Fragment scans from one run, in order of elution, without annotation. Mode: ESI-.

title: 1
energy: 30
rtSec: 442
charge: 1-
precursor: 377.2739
mzs: [59.0445, 311.6793]
intensities: [100, 98]

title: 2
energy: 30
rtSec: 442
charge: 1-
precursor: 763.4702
mzs: [99.9262, 114.9345, 116.9290, 117.9291, 152.9968, 202.1003, 255.2339, 256.2378, 269.2493, 270.2530, 281.2494, 282.2526, 283.2656, 295.2660, 296.2677, 297.2803, 425.1969, 554.5168, 583.2994, 584.3023, 585.3010, 627.5232, 628.5269, 629.5264, 630.5266, 699.3779, 701.5408, 717.5726]
intensities: [3, 2, 100, 4, 2, 4, 10, 2, 8, 3, 4, 3, 3, 2, 2, 2, 2, 2, 2, 4, 7, 26, 5, 2, 4, 2, 2, 2]

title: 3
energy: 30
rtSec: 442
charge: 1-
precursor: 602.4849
mzs: [66.9441, 67.0553, 116.9289, 512.1697, 602.4843]
intensities: [4, 1, 2, 1, 100]

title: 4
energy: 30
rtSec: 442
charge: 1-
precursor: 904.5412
mzs: [99.9262, 114.9345, 116.9290, 117.9291, 118.9276, 842.7241]
intensities: [5, 2, 100, 7, 1, 1]

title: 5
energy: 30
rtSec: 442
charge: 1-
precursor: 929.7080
mzs: [96.9604, 99.9264, 104.9416, 114.9343, 116.9290, 117.9293, 241.2182, 255.2345, 283.2661, 353.3435, 627.2579, 627.5146, 645.5386]
intensities: [1, 7, 1, 2, 100, 5, 2, 2, 2, 2, 3, 1, 2]

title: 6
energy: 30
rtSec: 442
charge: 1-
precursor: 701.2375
mzs: [78.9593, 96.9704, 99.9263, 116.9289, 117.9295, 152.9964, 253.2178, 254.2233, 255.2337, 267.2339, 279.2356, 280.2387, 281.2498, 282.2527, 283.2649, 283.3033, 284.2700, 309.2812, 355.3233, 367.3585, 368.3637, 419.2638, 437.2710, 654.6067, 655.3405, 655.6289, 656.3464, 683.2234]
intensities: [8, 2, 3, 100, 6, 23, 10, 2, 18, 6, 4, 4, 33, 7, 42, 3, 12, 3, 2, 15, 17, 3, 2, 12, 21, 3, 3, 2]

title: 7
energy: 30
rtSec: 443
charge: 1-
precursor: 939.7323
mzs: [99.9264, 116.9291, 117.9294, 241.2179, 255.2338, 279.2334, 281.2512, 355.3209, 528.1899, 542.2109, 543.2136, 544.2202]
intensities: [5, 100, 14, 7, 7, 12, 5, 5, 8, 7, 12, 6]

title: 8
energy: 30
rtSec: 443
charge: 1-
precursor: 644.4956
mzs: [116.9291, 117.9289, 378.2701, 381.2046, 425.1981, 511.1709, 512.1711, 513.1697, 601.3930, 626.2583, 627.5215, 644.4938]
intensities: [2, 1, 1, 1, 1, 3, 7, 2, 1, 1, 7, 100]

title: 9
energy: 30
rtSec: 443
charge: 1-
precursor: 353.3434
mzs: [353.1994, 353.3440]
intensities: [1, 100]

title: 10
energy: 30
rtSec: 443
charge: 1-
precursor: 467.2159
mzs: [51.9138, 194.8453, 221.2061, 409.1373, 409.2053, 410.1372, 427.1503, 451.1841, 452.1933, 467.2159]
intensities: [4, 1, 1, 16, 1, 1, 2, 4, 1, 100]

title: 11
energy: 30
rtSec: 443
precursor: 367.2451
mzs: [367.1996, 367.3593]
intensities: [2, 100]

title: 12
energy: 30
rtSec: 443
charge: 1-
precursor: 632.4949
mzs: [166.1592, 175.0403, 181.0123, 297.3655, 427.1671, 461.0991, 462.0977, 463.0968, 464.0999, 473.4042, 541.3923, 559.4009, 571.4584, 572.4559, 585.3096, 586.3027, 587.3001, 618.4149, 632.4949]
intensities: [1, 9, 1, 1, 1, 2, 5, 5, 3, 1, 6, 15, 1, 1, 1, 8, 2, 2, 100]

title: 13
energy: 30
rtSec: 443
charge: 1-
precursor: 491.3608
mzs: [175.1165, 433.2648, 434.2659]
intensities: [1, 100, 14]

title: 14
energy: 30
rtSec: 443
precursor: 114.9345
mzs: [97.9317, 114.9345]
intensities: [2, 100]

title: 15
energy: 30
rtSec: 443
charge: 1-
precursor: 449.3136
mzs: [84.0459, 112.9389, 113.9084, 269.0354, 271.0346, 353.3470, 370.3316, 391.2177, 414.1892]
intensities: [67, 31, 39, 40, 100, 63, 54, 67, 38]

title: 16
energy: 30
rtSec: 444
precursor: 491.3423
mzs: [175.1168, 433.2648, 434.2666]
intensities: [1, 100, 13]

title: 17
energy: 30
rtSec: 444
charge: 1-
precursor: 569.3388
mzs: [194.0641, 391.1814, 391.2353, 392.1841, 392.2377, 393.2355, 394.2366, 413.0844, 506.3245, 507.3249, 524.3358, 525.3337]
intensities: [1, 1, 60, 1, 100, 81, 8, 1, 3, 4, 4, 6]

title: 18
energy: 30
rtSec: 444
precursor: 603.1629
mzs: [66.9441, 67.0556, 116.9289]
intensities: [45, 16, 100]

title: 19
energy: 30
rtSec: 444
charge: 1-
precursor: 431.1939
mzs: [61.9355, 100.9347, 160.9014, 162.9167, 177.9035, 178.9114, 205.9338, 212.8423, 413.1834, 431.1943]
intensities: [2, 2, 3, 14, 7, 27, 2, 2, 19, 100]

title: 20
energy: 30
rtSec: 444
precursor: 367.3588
mzs: [367.2000, 367.3594]
intensities: [2, 100]

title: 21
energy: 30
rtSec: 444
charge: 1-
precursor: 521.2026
mzs: [281.2505, 309.1021, 310.1041, 388.9687, 389.9668, 393.1964, 467.2156, 468.2192, 505.4693]
intensities: [4, 41, 4, 100, 18, 10, 95, 14, 4]

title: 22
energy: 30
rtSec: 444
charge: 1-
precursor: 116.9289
mzs: [99.9261, 116.9290]
intensities: [2, 100]

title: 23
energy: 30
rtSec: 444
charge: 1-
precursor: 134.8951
mzs: [134.8682, 134.8952, 134.9218, 134.9390]
intensities: [4, 100, 1, 1]

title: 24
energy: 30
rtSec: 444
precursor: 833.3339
mzs: [96.9606, 99.9258, 114.9350, 116.9290, 117.9289, 118.9274, 152.9965, 168.0437, 224.0701, 241.0125, 255.2336, 279.2341, 281.2495, 282.2529, 283.2652, 284.2687, 309.2792, 391.2263, 490.3323, 508.3429, 509.3457, 772.6433, 773.6374]
intensities: [1, 3, 1, 61, 4, 1, 2, 5, 2, 2, 4, 2, 100, 19, 36, 7, 2, 1, 1, 3, 1, 9, 3]

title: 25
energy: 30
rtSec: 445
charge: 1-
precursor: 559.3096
mzs: [96.9603, 100.9339, 116.9293, 225.2293, 227.2023, 228.2079, 244.7929, 244.8279, 273.0782, 307.2293, 391.2348, 391.2943, 392.2410, 407.1877, 423.1845, 425.2014, 523.3365, 559.3111]
intensities: [8, 4, 8, 3, 88, 4, 4, 3, 5, 4, 84, 6, 7, 14, 8, 11, 6, 100]

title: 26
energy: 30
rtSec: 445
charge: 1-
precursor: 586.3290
mzs: [61.9886, 119.1581, 159.0852, 253.2184, 254.2222, 255.2347, 333.2126, 453.2016, 541.2533, 570.4698]
intensities: [100, 3, 24, 34, 6, 11, 3, 6, 12, 3]

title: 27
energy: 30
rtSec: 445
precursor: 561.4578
mzs: [76.0271, 96.9602, 116.9291, 180.8916, 227.2012, 321.8710, 353.0709, 383.1218, 384.1214, 391.2363, 393.2320, 409.2016, 425.2015, 561.4564]
intensities: [1, 2, 3, 3, 3, 1, 1, 21, 3, 3, 2, 2, 3, 100]

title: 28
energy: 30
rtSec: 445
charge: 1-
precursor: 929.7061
mzs: [96.9605, 99.9261, 114.9348, 116.9290, 117.9293, 241.2180, 255.2333, 283.2646, 296.2047, 353.3437, 524.6008, 557.4307, 564.2353, 627.2608, 627.5226, 645.5372]
intensities: [2, 6, 2, 100, 4, 2, 2, 2, 1, 3, 1, 1, 1, 3, 2, 2]

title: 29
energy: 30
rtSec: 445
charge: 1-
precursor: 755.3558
mzs: [96.9702, 99.9262, 100.9118, 114.9348, 116.9289, 117.9291, 152.9964, 243.7774, 277.2178, 278.2214, 279.2332, 281.2474, 339.2817, 339.3278, 340.3304, 341.3346, 423.4219, 475.3179, 583.2953, 584.3031, 585.3027, 586.3036]
intensities: [4, 4, 2, 7, 100, 4, 40, 3, 16, 9, 31, 4, 2, 67, 42, 5, 25, 4, 3, 12, 16, 11]

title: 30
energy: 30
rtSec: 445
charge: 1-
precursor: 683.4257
mzs: [75.9462, 116.9286, 120.9713, 382.3727, 391.2344, 417.2812, 505.3222, 506.3245, 637.4185, 654.1935]
intensities: [3, 3, 2, 1, 1, 1, 100, 15, 2, 1]

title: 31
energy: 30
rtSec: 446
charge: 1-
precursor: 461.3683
mzs: [96.9605, 330.0012, 348.0126, 405.2338, 461.3686]
intensities: [5, 1, 1, 3, 100]

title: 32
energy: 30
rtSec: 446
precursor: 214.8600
mzs: [114.9346, 116.9293, 134.0075, 197.8573, 214.8601]
intensities: [19, 22, 5, 100, 83]

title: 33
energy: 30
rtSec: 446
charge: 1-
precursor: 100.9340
mzs: [73.0298, 100.9340]
intensities: [1, 100]

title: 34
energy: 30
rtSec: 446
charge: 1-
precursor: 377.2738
mzs: [54.5458, 72.1404, 72.3275, 75.5173, 86.7833, 101.5961, 112.1378, 139.5296, 161.1213, 180.3289]
intensities: [86, 88, 89, 95, 100, 96, 85, 90, 86, 91]

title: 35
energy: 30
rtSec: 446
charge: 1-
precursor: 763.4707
mzs: [99.9263, 114.9351, 116.9289, 117.9293, 152.9973, 202.1016, 255.2325, 256.2374, 269.2503, 270.2534, 271.2583, 281.2506, 282.2541, 283.2630, 297.2797, 366.0657, 461.0098, 503.0596, 505.0577, 583.2932, 584.3033, 585.3016, 627.5234, 628.5266, 629.5272, 630.5262, 699.5526, 701.5410]
intensities: [2, 2, 100, 6, 3, 2, 8, 2, 7, 3, 1, 3, 2, 3, 3, 1, 1, 2, 1, 1, 3, 5, 20, 4, 3, 4, 2, 1]

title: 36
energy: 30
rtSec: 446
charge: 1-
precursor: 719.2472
mzs: [78.9595, 99.9261, 114.9346, 116.9289, 117.9291, 152.9960, 168.9682, 171.0072, 227.2025, 239.2005, 241.2183, 253.2180, 253.2519, 254.2218, 255.2335, 256.2383, 267.2346, 281.2500, 282.2537, 418.9506, 541.2504, 583.3025, 628.5281, 655.5536, 673.5656, 680.6183, 681.6247, 682.6394]
intensities: [3, 2, 2, 100, 4, 6, 1, 2, 4, 2, 12, 45, 2, 2, 28, 1, 7, 3, 2, 1, 2, 2, 5, 1, 4, 1, 1, 1]

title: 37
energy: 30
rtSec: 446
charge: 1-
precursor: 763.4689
mzs: [99.9264, 100.9344, 114.9342, 116.9290, 117.9295, 202.1008, 241.2162, 255.2335, 269.2495, 270.2531, 281.2502, 283.2632, 296.2704, 297.2808, 420.9922, 503.0606, 584.2993, 585.3018, 585.4143, 627.5234, 628.5286, 629.5259, 630.5265, 701.5444, 717.5707]
intensities: [4, 1, 1, 100, 4, 4, 2, 8, 6, 2, 3, 2, 1, 2, 1, 1, 2, 6, 1, 18, 3, 3, 3, 1, 2]

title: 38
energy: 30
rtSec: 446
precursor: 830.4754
mzs: [99.9262, 114.9341, 116.9289, 117.9291, 168.0437, 253.2181, 255.2332, 277.2184, 279.2338, 281.2495, 282.2517, 283.2662, 766.4747, 770.4420, 771.6422]
intensities: [4, 3, 100, 5, 1, 7, 2, 1, 9, 11, 1, 3, 1, 1, 4]

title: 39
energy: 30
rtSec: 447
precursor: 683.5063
mzs: [75.9464, 95.9762, 116.9284, 120.9713, 267.2341, 382.3695, 391.2346, 417.2811, 505.3223, 506.3242, 637.4198, 654.1889, 683.5056]
intensities: [3, 1, 2, 2, 1, 1, 1, 2, 100, 19, 1, 1, 77]

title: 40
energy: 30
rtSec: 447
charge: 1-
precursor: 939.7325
mzs: [99.9260, 114.9348, 116.9290, 117.9293, 241.2183, 269.3282, 528.1887, 541.2056, 542.2069, 543.2144]
intensities: [6, 4, 100, 13, 6, 3, 9, 3, 9, 11]

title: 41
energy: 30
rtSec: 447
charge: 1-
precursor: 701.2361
mzs: [78.9592, 99.9265, 114.9347, 116.9289, 117.9295, 152.9963, 253.2177, 254.2214, 255.2335, 267.2345, 279.2355, 281.2493, 282.2533, 283.2649, 284.2668, 309.2813, 355.3243, 367.3581, 368.3617, 369.3691, 390.9620, 410.3677, 460.4514, 533.1463, 654.6115, 655.3391, 655.6149, 656.3425]
intensities: [8, 2, 2, 100, 5, 20, 15, 7, 12, 3, 2, 26, 4, 31, 7, 2, 2, 15, 15, 1, 1, 2, 2, 2, 7, 15, 2, 3]

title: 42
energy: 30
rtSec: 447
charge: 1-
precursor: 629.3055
mzs: [93.9612, 116.9289, 199.9929, 329.0011, 330.0058, 461.0994, 462.0993, 565.2947, 575.1882, 576.1861, 582.5524, 583.1793, 583.2103, 583.3000, 584.3019]
intensities: [1, 2, 1, 1, 1, 53, 10, 1, 5, 2, 3, 2, 2, 100, 21]

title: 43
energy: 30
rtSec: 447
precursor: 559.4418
mzs: [96.9605, 227.2018, 301.9577, 391.2361, 476.2686, 559.4418]
intensities: [1, 2, 1, 4, 1, 100]

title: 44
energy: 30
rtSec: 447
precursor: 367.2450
mzs: [367.2003, 367.2359, 367.3593]
intensities: [2, 1, 100]

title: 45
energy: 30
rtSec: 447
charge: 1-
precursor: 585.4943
mzs: [61.9886, 65.0344, 159.0849, 253.2181, 254.2215, 453.2002, 567.2916]
intensities: [13, 1, 6, 100, 5, 1, 2]

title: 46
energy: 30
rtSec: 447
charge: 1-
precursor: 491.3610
mzs: [175.1162, 433.2648, 434.2664]
intensities: [1, 100, 13]

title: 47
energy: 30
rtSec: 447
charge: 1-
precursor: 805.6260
mzs: [116.9286, 253.2187, 255.2337, 256.2368, 281.2495, 281.2877, 282.2532, 283.2634, 503.0536, 504.0571, 505.0533, 627.5232, 628.5262, 741.6126, 759.6206]
intensities: [2, 2, 11, 3, 19, 1, 9, 2, 3, 2, 2, 100, 19, 2, 5]

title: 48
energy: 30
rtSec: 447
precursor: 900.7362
mzs: [96.9607, 99.9260, 100.0843, 114.9344, 116.9291, 117.9289, 253.2184, 254.2207, 529.3938, 530.4010, 575.1124, 627.5236, 628.5244, 645.5347, 646.5377, 747.4604, 749.4554, 750.4601, 768.4711, 840.5088, 840.7192, 841.5110, 868.5297, 900.7382]
intensities: [5, 1, 4, 1, 8, 1, 3, 1, 9, 1, 1, 1, 1, 5, 4, 1, 1, 3, 1, 1, 2, 1, 1, 100]

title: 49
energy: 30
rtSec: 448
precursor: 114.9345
mzs: [97.9316, 114.9345]
intensities: [2, 100]

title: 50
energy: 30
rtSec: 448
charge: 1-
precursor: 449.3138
mzs: [82.9229, 84.0457, 100.0408, 192.7756, 212.7841, 267.2731, 271.0361, 276.3357, 299.3716, 322.3118, 391.2194]
intensities: [52, 93, 56, 44, 45, 47, 68, 49, 48, 59, 100]

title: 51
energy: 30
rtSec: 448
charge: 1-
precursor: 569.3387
mzs: [391.2353, 392.2378, 505.3232, 523.3345, 524.3357]
intensities: [100, 13, 3, 5, 1]

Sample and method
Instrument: Thermo Orbitrap Exploris 120
Treatment: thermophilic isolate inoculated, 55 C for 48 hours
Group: thermophile
Strain: isolate FR1
Material: sterilized milk culture
Method: negative ion mode
This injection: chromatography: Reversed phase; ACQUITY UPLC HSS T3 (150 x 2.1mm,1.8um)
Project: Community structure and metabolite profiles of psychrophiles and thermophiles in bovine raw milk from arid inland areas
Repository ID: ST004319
